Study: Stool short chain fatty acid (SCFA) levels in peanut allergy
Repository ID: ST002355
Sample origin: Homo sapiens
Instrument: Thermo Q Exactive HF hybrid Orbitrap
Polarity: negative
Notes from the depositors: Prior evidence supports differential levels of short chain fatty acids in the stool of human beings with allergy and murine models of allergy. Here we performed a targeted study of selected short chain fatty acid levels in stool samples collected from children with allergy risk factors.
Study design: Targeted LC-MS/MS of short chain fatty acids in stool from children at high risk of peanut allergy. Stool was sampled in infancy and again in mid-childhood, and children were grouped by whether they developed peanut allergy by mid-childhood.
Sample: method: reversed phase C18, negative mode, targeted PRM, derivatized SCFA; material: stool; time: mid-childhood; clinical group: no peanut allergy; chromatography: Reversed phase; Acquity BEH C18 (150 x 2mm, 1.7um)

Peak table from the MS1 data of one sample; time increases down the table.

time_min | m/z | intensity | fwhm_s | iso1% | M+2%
10.19 | 170.9868 | 8.6e3 | 3 | - | -
10.19 | 207.0603 | 8.6e3 | 2 | - | -
10.19 | 329.0436 | 6.8e3 | 8 | - | -
10.19 | 235.9903 | 1.3e4 | 3 | - | -
10.19 | 213.1041 | 8.1e3 | 16 | - | -
10.19 | 417.0377 | 7.4e3 | 2 | - | -
10.19 | 219.8454 | 7.3e3 | 9 | - | -
10.19 | 254.8925 | 6.5e3 | 6 | - | -
10.20 | 375.0293 | 6.5e3 | 2 | - | -
10.20 | 362.9415 | 6.3e3 | 2 | - | -
10.20 | 281.0061 | 1.2e4 | 52 | - | -
10.20 | 379.0045 | 7.0e3 | 7 | - | -
10.20 | 259.0206 | 6.2e3 | 2 | - | -
10.20 | 299.1493 | 5.5e3 | 2 | - | -
10.20 | 259.9341 | 7.5e3 | 3 | - | -
10.20 | 229.9011 | 7.1e3 | 4 | - | -
10.20 | 393.0002 | 6.9e3 | 4 | - | -
10.21 | 208.9842 | 8.8e3 | 11 | - | -
10.21 | 415.0020 | 7.3e3 | 6 | - | -
10.21 | 217.8540 | 6.1e3 | 4 | - | -
10.21 | 261.0165 | 5.7e3 | 3 | - | -
10.21 | 174.9146 | 5.6e3 | 2 | - | -
10.22 | 243.9471 | 7.3e3 | 6 | - | -
10.22 | 217.0093 | 6.4e3 | 4 | - | -
10.22 | 349.0499 | 7.2e3 | 5 | - | -
10.22 | 366.9841 | 5.8e3 | 2 | - | -
10.23 | 221.9028 | 8.4e3 | 10 | - | -
10.23 | 322.9938 | 7.5e3 | 7 | - | -
10.23 | 230.9090 | 7.0e3 | 8 | - | -
10.23 | 415.0419 | 6.6e3 | 4 | - | -
10.23 | 254.9901 | 7.8e3 | 14 | - | -
10.23 | 184.8893 | 7.5e3 | 5 | - | -
10.23 | 434.9919 | 6.3e3 | 5 | - | -
10.24 | 161.0350 | 2.7e4 | 3 | - | -
10.24 | 262.9957 | 1.1e4 | 15 | - | -
10.24 | 443.8662 | 5.8e3 | 3 | - | -
10.24 | 250.1452 | 1.0e4 | 22 | - | -
10.24 | 170.9868 | 8.2e3 | 2 | - | -
10.24 | 215.1288 | 8.2e3 | 9 | - | -
10.24 | 234.9343 | 7.9e3 | 11 | - | -
10.24 | 322.8874 | 6.7e3 | 7 | - | -
10.24 | 161.9130 | 6.5e3 | 4 | - | -
10.24 | 356.8313 | 6.0e3 | 2 | - | -
10.25 | 217.9629 | 1.7e4 | 3 | - | -
10.25 | 334.9983 | 1.6e4 | 36 | - | -
10.25 | 335.1732 | 1.0e4 | 2 | - | -
10.25 | 377.0450 | 7.9e3 | 8 | - | -
10.25 | 298.8879 | 7.5e3 | 11 | - | -
10.25 | 242.9898 | 7.4e3 | 8 | - | -
10.25 | 248.0802 | 6.5e3 | 6 | - | -
10.25 | 409.0314 | 6.3e3 | 3 | - | -
10.25 | 236.9793 | 6.2e3 | 2 | - | -
10.25 | 235.9901 | 1.3e4 | 4 | - | -
10.25 | 164.9282 | 1.0e4 | 7 | - | -
10.25 | 392.0053 | 7.9e3 | 9 | - | -
10.25 | 257.0257 | 7.8e3 | 11 | - | -
10.25 | 224.9214 | 7.1e3 | 3 | - | -
10.25 | 375.0093 | 7.0e3 | 9 | - | -
10.26 | 298.0017 | 1.2e4 | 6 | - | -
10.26 | 310.1243 | 1.0e4 | 2 | - | -
10.26 | 166.0140 | 7.7e3 | 6 | - | -
10.26 | 259.9342 | 6.8e3 | 2 | - | -
10.26 | 394.9767 | 6.1e3 | 4 | - | -
10.26 | 168.0297 | 5.9e3 | 2 | - | -
10.26 | 174.9963 | 5.9e3 | 1 | - | -
10.26 | 264.1186 | 1.3e4 | 3 | - | -
10.26 | 230.9000 | 7.6e3 | 8 | - | -
10.26 | 318.8755 | 7.3e3 | 2 | - | -
10.26 | 153.8679 | 7.2e3 | 6 | - | -
10.26 | 245.0050 | 6.9e3 | 6 | - | -
10.26 | 180.8992 | 6.2e3 | 4 | - | -
10.27 | 308.1258 | 1.9e4 | 3 | - | -
10.27 | 318.0929 | 1.9e4 | 3 | - | -
10.27 | 170.9868 | 1.0e4 | 3 | - | -
10.27 | 388.9864 | 9.8e3 | 13 | - | -
10.27 | 187.8885 | 8.2e3 | 18 | - | -
10.27 | 356.9799 | 7.5e3 | 6 | - | -
10.27 | 330.8998 | 7.9e3 | 27 | - | -
10.27 | 377.0249 | 7.7e3 | 8 | - | -
10.27 | 175.9682 | 7.1e3 | 2 | - | -
10.27 | 367.0242 | 6.9e3 | 4 | - | -
10.28 | 374.0145 | 8.4e3 | 3 | - | -
10.28 | 315.0742 | 8.3e3 | 3 | - | -
10.28 | 398.9904 | 8.1e3 | 14 | - | -
10.28 | 397.0108 | 7.8e3 | 7 | - | -
10.28 | 385.0149 | 7.5e3 | 3 | - | -
10.28 | 286.9766 | 1.5e4 | 12 | - | -
10.28 | 276.0994 | 9.0e3 | 2 | - | -
10.28 | 212.9979 | 8.3e3 | 12 | - | -
10.28 | 415.0019 | 7.0e3 | 1 | - | -
10.28 | 364.8785 | 6.8e3 | 4 | - | -
10.29 | 323.1155 | 7.9e3 | 1 | - | -
10.29 | 174.9981 | 7.3e3 | 3 | - | -
10.29 | 447.0081 | 7.0e3 | 2 | - | -
10.29 | 203.0135 | 6.9e3 | 5 | - | -
10.30 | 333.0387 | 1.0e4 | 85 | - | -
10.30 | 267.0101 | 8.5e3 | 7 | - | -
10.30 | 429.0011 | 7.3e3 | 15 | - | -
10.30 | 174.9145 | 6.3e3 | 3 | - | -
10.30 | 318.8755 | 5.7e3 | 2 | - | -
10.30 | 495.0295 | 8.5e3 | 33 | - | -
10.30 | 247.9240 | 6.7e3 | 7 | - | -
10.30 | 247.0201 | 5.7e3 | 2 | - | -
10.31 | 229.8744 | 8.2e3 | 5 | - | -
10.31 | 162.8385 | 7.7e3 | 3 | - | -
10.31 | 253.1449 | 1.0e4 | 4 | - | -
10.31 | 234.1583 | 7.1e3 | 8 | - | -
10.31 | 415.0581 | 6.9e3 | 3 | - | -
10.31 | 160.8413 | 6.7e3 | 2 | - | -
10.31 | 429.0176 | 6.5e3 | 3 | - | -
10.31 | 372.9947 | 6.4e3 | 5 | - | -
10.32 | 242.1764 | 7.4e3 | 5 | - | -
10.32 | 217.8539 | 7.4e3 | 5 | - | -
10.32 | 219.0086 | 6.5e3 | 4 | - | -
10.32 | 322.9939 | 6.7e3 | 2 | - | -
10.32 | 468.9937 | 6.0e3 | 3 | - | -
10.33 | 197.0029 | 1.4e4 | 15 | - | -
10.33 | 235.9903 | 1.4e4 | 16 | - | -
10.33 | 193.9264 | 8.5e3 | 44 | - | -
10.33 | 184.8894 | 7.8e3 | 8 | - | -
10.33 | 393.0203 | 7.6e3 | 5 | - | -
10.33 | 151.0393 | 7.1e3 | 13 | - | -
10.33 | 471.0099 | 5.7e3 | 3 | - | -
10.33 | 230.9090 | 7.8e3 | 3 | - | -
10.33 | 461.0076 | 7.7e3 | 8 | - | -
10.33 | 153.8679 | 6.7e3 | 4 | - | -
10.33 | 327.9745 | 6.7e3 | 6 | - | -
10.33 | 327.1919 | 8.1e3 | 23 | - | -
10.33 | 261.9194 | 7.5e3 | 2 | - | -
10.33 | 475.0230 | 6.4e3 | 3 | - | -
10.33 | 424.0117 | 6.3e3 | 5 | - | -
10.33 | 443.8664 | 6.2e3 | 2 | - | -
10.33 | 356.8312 | 6.1e3 | 2 | - | -
10.34 | 187.0184 | 8.6e3 | 5 | - | -
10.34 | 425.0264 | 7.3e3 | 10 | - | -
10.34 | 309.0181 | 6.4e3 | 3 | - | -
10.34 | 259.9342 | 6.4e3 | 5 | - | -
10.34 | 367.0243 | 5.5e3 | 2 | - | -
10.34 | 436.9875 | 8.4e3 | 14 | - | -
10.34 | 176.9517 | 6.3e3 | 1 | - | -
10.34 | 174.9145 | 6.1e3 | 1 | - | -
10.34 | 208.0727 | 5.7e3 | 3 | - | -
10.35 | 215.0513 | 3.0e4 | 5 | - | -
10.35 | 173.1178 | 1.8e4 | 6 | - | -
10.35 | 322.9777 | 8.9e3 | 4 | - | -
10.35 | 150.9461 | 8.0e3 | 21 | - | -
10.35 | 328.9873 | 7.8e3 | 7 | - | -
10.35 | 200.9193 | 5.9e3 | 3 | - | -
10.36 | 431.0329 | 9.6e3 | 36 | - | -
10.36 | 185.0274 | 8.8e3 | 14 | - | -
10.36 | 250.0473 | 1.4e4 | 3 | - | -
10.36 | 366.9841 | 5.8e3 | 2 | - | -
10.36 | 333.9388 | 7.5e3 | 18 | - | -
10.36 | 162.8385 | 6.9e3 | 3 | - | -
10.36 | 219.9501 | 6.0e3 | 2 | - | -
10.37 | 440.2313 | 1.8e4 | 3 | - | -
10.37 | 379.0807 | 8.3e3 | 2 | - | -
10.37 | 203.8442 | 7.7e3 | 7 | - | -
10.37 | 409.0313 | 7.2e3 | 5 | - | -
10.37 | 199.0015 | 6.3e3 | 3 | - | -
10.37 | 212.9971 | 9.5e3 | 6 | - | -
10.37 | 156.8942 | 8.8e3 | 22 | - | -
10.38 | 393.0203 | 7.5e3 | 2 | - | -
10.38 | 217.8540 | 5.9e3 | 2 | - | -
10.38 | 199.1337 | 1.7e4 | 10 | - | -
10.38 | 415.0582 | 8.1e3 | 12 | - | -
10.38 | 477.0388 | 8.0e3 | 9 | - | -
10.38 | 207.0049 | 6.9e3 | 5 | - | -
10.38 | 229.1448 | 6.0e3 | 3 | - | -
10.38 | 174.9145 | 5.8e3 | 1 | - | -
10.39 | 305.0076 | 2.6e4 | 8 | - | -
10.39 | 311.0137 | 2.3e4 | 30 | - | -
10.39 | 306.9869 | 8.7e3 | 11 | - | -
10.39 | 309.0180 | 7.2e3 | 5 | - | -
10.39 | 251.0151 | 7.2e3 | 6 | - | -
10.39 | 248.0803 | 8.2e3 | 3 | - | -
10.39 | 287.9060 | 6.3e3 | 5 | - | -
10.40 | 235.0979 | 1.6e4 | 4 | - | -
10.40 | 329.0436 | 8.2e3 | 11 | - | -
10.40 | 219.8454 | 7.0e3 | 5 | - | -
10.40 | 322.8875 | 6.0e3 | 2 | - | -
10.40 | 254.9902 | 5.7e3 | 2 | - | -
10.40 | 184.9182 | 9.6e3 | 6 | - | -
10.40 | 338.9887 | 8.5e3 | 13 | - | -
10.40 | 345.0386 | 7.4e3 | 3 | - | -
10.40 | 224.9214 | 7.1e3 | 7 | - | -
10.40 | 315.0644 | 7.0e3 | 2 | - | -
10.41 | 329.2340 | 3.0e4 | 4 | 30 | -
10.41 | 209.9188 | 6.2e3 | 2 | - | -
10.41 | 224.9957 | 6.5e3 | 7 | - | -
10.42 | 377.0250 | 8.0e3 | 5 | - | -
10.42 | 230.9091 | 7.4e3 | 8 | - | -
10.42 | 205.0869 | 6.6e3 | 3 | - | -
10.42 | 429.0177 | 6.5e3 | 4 | - | -
10.42 | 229.9011 | 5.8e3 | 2 | - | -
10.43 | 388.9865 | 1.0e4 | 19 | - | -
10.43 | 275.0127 | 8.0e3 | 4 | - | -
10.43 | 393.0201 | 6.9e3 | 2 | - | -
10.43 | 232.9448 | 5.6e3 | 5 | - | -
10.43 | 251.0150 | 5.5e3 | 2 | - | -
10.43 | 334.1213 | 2.8e4 | 3 | - | -
10.43 | 484.2212 | 1.2e4 | 3 | - | -
10.43 | 197.0757 | 6.4e3 | 3 | - | -
10.44 | 259.9342 | 6.7e3 | 3 | - | -
10.44 | 392.0052 | 6.4e3 | 3 | - | -
10.44 | 364.8785 | 5.8e3 | 2 | - | -
10.44 | 203.0135 | 7.6e3 | 3 | - | -
10.44 | 458.9899 | 6.4e3 | 5 | - | -
10.44 | 186.9985 | 6.1e3 | 2 | - | -
10.44 | 483.1047 | 6.1e3 | 1 | - | -
10.45 | 235.0002 | 1.2e4 | 72 | - | -
10.45 | 446.9068 | 9.0e3 | 17 | - | -
10.45 | 360.9939 | 7.0e3 | 2 | - | -
10.45 | 466.9981 | 7.6e3 | 10 | - | -
10.45 | 461.0440 | 7.5e3 | 5 | - | -
10.45 | 212.9967 | 7.0e3 | 4 | - | -
10.45 | 237.9250 | 6.4e3 | 9 | - | -
10.45 | 481.0299 | 6.4e3 | 1 | - | -
10.45 | 228.9638 | 6.0e3 | 9 | - | -
10.46 | 169.0076 | 6.5e3 | 3 | - | -
10.46 | 312.9734 | 6.3e3 | 1 | - | -
10.46 | 285.0012 | 7.6e3 | 9 | - | -
10.46 | 184.8894 | 7.2e3 | 7 | - | -
10.46 | 377.0450 | 7.1e3 | 12 | - | -
10.46 | 327.9744 | 7.0e3 | 7 | - | -
10.46 | 425.0265 | 6.6e3 | 5 | - | -
10.46 | 314.8747 | 6.4e3 | 3 | - | -
10.47 | 247.0203 | 7.6e3 | 8 | - | -
10.47 | 398.9904 | 7.2e3 | 11 | - | -
10.47 | 397.0107 | 9.9e3 | 20 | - | -
10.47 | 162.8384 | 7.6e3 | 1 | - | -
10.47 | 174.9973 | 7.2e3 | 3 | - | -
10.47 | 330.8999 | 7.1e3 | 12 | - | -
10.47 | 459.0482 | 6.9e3 | 3 | - | -
10.47 | 313.0325 | 6.2e3 | 2 | - | -
10.47 | 243.9472 | 6.1e3 | 2 | - | -
10.48 | 344.9959 | 1.2e4 | 28 | - | -
10.48 | 248.9997 | 7.6e3 | 14 | - | -
10.48 | 362.9705 | 7.6e3 | 3 | - | -
10.48 | 345.0387 | 7.0e3 | 4 | - | -
10.48 | 187.0184 | 7.0e3 | 2 | - | -
10.48 | 447.0089 | 6.9e3 | 6 | - | -
10.48 | 234.9838 | 1.1e4 | 54 | - | -
10.48 | 251.0316 | 8.0e3 | 10 | - | -
10.48 | 267.9092 | 7.6e3 | 12 | - | -
10.48 | 211.0187 | 7.4e3 | 10 | - | -
10.48 | 366.9841 | 6.9e3 | 8 | - | -
10.48 | 434.9918 | 6.8e3 | 14 | - | -
10.48 | 203.0135 | 6.3e3 | 3 | - | -
10.49 | 304.9155 | 7.3e3 | 7 | - | -
10.49 | 212.9978 | 7.2e3 | 3 | - | -
10.49 | 219.8454 | 7.0e3 | 5 | - | -
10.49 | 271.0380 | 6.9e3 | 5 | - | -
10.49 | 267.0101 | 7.6e3 | 11 | - | -
10.50 | 245.0016 | 1.0e4 | 25 | - | -
10.50 | 463.0034 | 8.0e3 | 9 | - | -
10.50 | 232.0365 | 7.4e3 | 2 | - | -
10.50 | 361.0139 | 7.1e3 | 3 | - | -
10.50 | 298.8879 | 6.4e3 | 4 | - | -
10.50 | 302.8996 | 6.1e3 | 2 | - | -
10.50 | 327.0087 | 9.0e3 | 9 | - | -
10.50 | 262.8516 | 8.3e3 | 35 | - | -
10.50 | 317.0034 | 8.1e3 | 6 | - | -
10.50 | 406.0211 | 5.5e3 | 2 | - | -
10.51 | 248.0803 | 8.4e3 | 11 | - | -
10.51 | 154.9955 | 8.1e3 | 24 | - | -
10.51 | 367.0604 | 7.9e3 | 14 | - | -
10.51 | 313.0325 | 7.1e3 | 3 | - | -
10.51 | 457.0326 | 6.8e3 | 3 | - | -
10.51 | 184.8955 | 6.2e3 | 4 | - | -
10.51 | 183.0063 | 5.5e3 | 4 | - | -
10.51 | 162.8385 | 7.8e3 | 2 | - | -
10.51 | 318.8755 | 6.6e3 | 3 | - | -
10.51 | 409.0512 | 6.5e3 | 4 | - | -
10.52 | 221.1184 | 7.8e3 | 2 | - | -
10.52 | 393.0203 | 7.4e3 | 3 | - | -
10.52 | 285.0372 | 6.5e3 | 6 | - | -
10.52 | 199.0013 | 6.3e3 | 4 | - | -
10.52 | 367.0803 | 1.2e4 | 3 | - | -
10.52 | 289.1063 | 9.5e3 | 3 | - | -
10.52 | 475.0230 | 8.2e3 | 14 | - | -
10.52 | 360.9940 | 6.2e3 | 1 | - | -
10.53 | 184.9182 | 9.2e3 | 10 | - | -
10.53 | 415.0015 | 8.5e3 | 12 | - | -
10.53 | 315.0643 | 7.0e3 | 7 | - | -
10.53 | 159.9812 | 6.5e3 | 4 | - | -
10.53 | 217.8540 | 6.3e3 | 3 | - | -
10.53 | 287.1223 | 5.7e3 | 3 | - | -
10.53 | 248.9965 | 7.4e3 | 2 | - | -
10.53 | 250.1454 | 6.4e3 | 3 | - | -
10.54 | 289.0327 | 8.5e3 | 13 | - | -
10.54 | 344.0073 | 8.3e3 | 9 | - | -
10.54 | 257.0257 | 8.0e3 | 13 | - | -
10.54 | 156.8942 | 7.2e3 | 3 | - | -
10.54 | 230.9091 | 7.5e3 | 3 | - | -
10.54 | 379.0046 | 5.9e3 | 2 | - | -
10.54 | 229.9012 | 5.7e3 | 3 | - | -
10.55 | 333.9388 | 9.0e3 | 19 | - | -
10.55 | 174.9976 | 8.5e3 | 2 | - | -
10.55 | 409.0313 | 7.2e3 | 5 | - | -
10.55 | 174.9145 | 6.5e3 | 3 | - | -
10.55 | 352.9888 | 6.2e3 | 2 | - | -
10.55 | 251.0151 | 6.4e3 | 3 | - | -
10.55 | 243.9472 | 8.5e3 | 2 | - | -
10.55 | 219.8455 | 8.4e3 | 3 | - | -
10.55 | 385.0143 | 7.8e3 | 1 | - | -
10.55 | 331.0593 | 6.5e3 | 2 | - | -
10.55 | 361.0136 | 6.4e3 | 2 | - | -
10.55 | 481.0302 | 6.2e3 | 5 | - | -
10.56 | 193.9265 | 7.7e3 | 11 | - | -
10.56 | 466.9984 | 7.1e3 | 3 | - | -
10.56 | 299.0122 | 6.9e3 | 2 | - | -
10.56 | 151.0393 | 6.3e3 | 6 | - | -
10.56 | 322.9981 | 7.2e3 | 10 | - | -
10.56 | 209.9188 | 6.5e3 | 4 | - | -
10.57 | 322.9939 | 8.9e3 | 14 | - | -
10.57 | 306.9828 | 8.3e3 | 5 | - | -
10.57 | 254.9901 | 7.0e3 | 2 | - | -
10.57 | 369.1576 | 7.7e3 | 2 | - | -
10.57 | 425.0264 | 7.4e3 | 6 | - | -
10.58 | 372.1764 | 2.0e4 | 4 | - | -
10.58 | 360.9940 | 7.8e3 | 2 | - | -
10.58 | 159.9384 | 6.8e3 | 2 | - | -
10.58 | 327.1920 | 6.6e3 | 1 | - | -
10.58 | 184.8956 | 5.8e3 | 2 | - | -
10.58 | 270.0890 | 1.7e4 | 3 | - | -
10.58 | 305.1189 | 1.6e4 | 2 | - | -
10.58 | 247.0203 | 7.3e3 | 2 | - | -
10.58 | 413.0421 | 5.9e3 | 3 | - | -
10.59 | 351.1245 | 2.9e4 | 3 | 30 | -
10.59 | 250.1201 | 1.7e4 | 3 | - | -
10.59 | 159.9812 | 9.0e3 | 14 | - | -
10.59 | 220.9843 | 1.5e4 | 8 | - | -
10.59 | 166.0139 | 6.8e3 | 1 | - | -
10.60 | 178.9933 | 1.7e4 | 10 | - | -
10.60 | 235.9906 | 1.4e4 | 6 | - | -
10.60 | 275.0125 | 7.5e3 | 2 | - | -
10.60 | 262.8516 | 7.8e3 | 4 | - | -
10.60 | 393.0202 | 7.7e3 | 7 | - | -
10.60 | 424.0117 | 7.4e3 | 8 | - | -
10.60 | 377.0450 | 7.4e3 | 3 | - | -
10.61 | 315.0585 | 2.8e4 | 3 | - | -
10.61 | 297.0476 | 2.7e4 | 3 | - | -
10.61 | 452.9991 | 8.5e3 | 13 | - | -
10.61 | 160.8414 | 7.8e3 | 3 | - | -
10.61 | 329.0435 | 7.5e3 | 12 | - | -
10.61 | 291.2012 | 7.3e3 | 4 | - | -
10.62 | 429.0012 | 7.7e3 | 10 | - | -
10.62 | 258.9814 | 1.0e4 | 6 | - | -
10.62 | 242.1764 | 6.7e3 | 3 | - | -
10.62 | 195.0047 | 9.9e3 | 7 | - | -
10.62 | 457.2456 | 8.2e3 | 2 | - | -
10.62 | 345.0386 | 6.4e3 | 6 | - | -
10.62 | 377.2738 | 6.1e3 | 1 | - | -
10.63 | 425.0262 | 9.6e3 | 2 | - | -
10.63 | 426.9829 | 7.7e3 | 3 | - | -
10.63 | 477.0187 | 7.6e3 | 3 | - | -
10.64 | 298.0969 | 2.8e4 | 3 | - | -
10.64 | 325.1160 | 1.6e4 | 3 | - | -
10.64 | 308.1258 | 1.2e4 | 3 | - | -
10.64 | 184.9182 | 1.1e4 | 17 | - | -
10.64 | 322.0784 | 1.5e4 | 3 | - | -
10.64 | 330.1103 | 1.1e4 | 3 | - | -
10.64 | 247.0202 | 8.7e3 | 3 | - | -
10.64 | 337.2063 | 8.5e3 | 20 | - | -
10.64 | 242.8749 | 7.2e3 | 5 | - | -
10.64 | 300.0939 | 7.1e3 | 2 | - | -
10.64 | 291.0276 | 7.1e3 | 3 | - | -
10.65 | 281.0063 | 1.1e4 | 16 | - | -
10.65 | 285.0012 | 8.3e3 | 7 | - | -
10.65 | 245.0049 | 8.0e3 | 7 | - | -
10.65 | 285.0371 | 8.8e3 | 6 | - | -
10.65 | 312.9927 | 8.0e3 | 6 | - | -
10.65 | 409.0309 | 7.6e3 | 3 | - | -
10.65 | 360.9938 | 6.0e3 | 3 | - | -
10.66 | 367.0603 | 8.0e3 | 3 | - | -
10.66 | 304.9151 | 6.8e3 | 6 | - | -
10.66 | 342.9841 | 1.2e4 | 13 | - | -
10.66 | 299.0170 | 7.2e3 | 9 | - | -
10.66 | 322.9937 | 9.7e3 | 6 | - | -
10.66 | 267.0102 | 8.9e3 | 21 | - | -
10.66 | 299.0123 | 8.3e3 | 13 | - | -
10.67 | 174.9979 | 8.7e3 | 7 | - | -
10.67 | 248.0802 | 8.1e3 | 3 | - | -
10.67 | 227.0117 | 7.0e3 | 2 | - | -
10.67 | 425.0064 | 5.7e3 | 2 | - | -
10.67 | 164.9282 | 1.1e4 | 9 | - | -
10.67 | 185.0274 | 9.6e3 | 21 | - | -
10.67 | 232.9353 | 9.5e3 | 17 | - | -
10.67 | 344.9962 | 8.4e3 | 6 | - | -
10.67 | 237.9249 | 7.0e3 | 4 | - | -
10.68 | 237.0156 | 1.0e4 | 46 | - | -
10.68 | 319.0805 | 7.7e3 | 3 | - | -
10.68 | 221.9028 | 7.6e3 | 2 | - | -
10.68 | 459.0481 | 7.2e3 | 4 | - | -
10.68 | 289.0329 | 6.9e3 | 3 | - | -
10.68 | 162.0190 | 8.2e3 | 9 | - | -
10.68 | 485.0256 | 6.7e3 | 11 | - | -
10.69 | 230.9000 | 6.9e3 | 7 | - | -
10.69 | 446.9069 | 6.8e3 | 7 | - | -
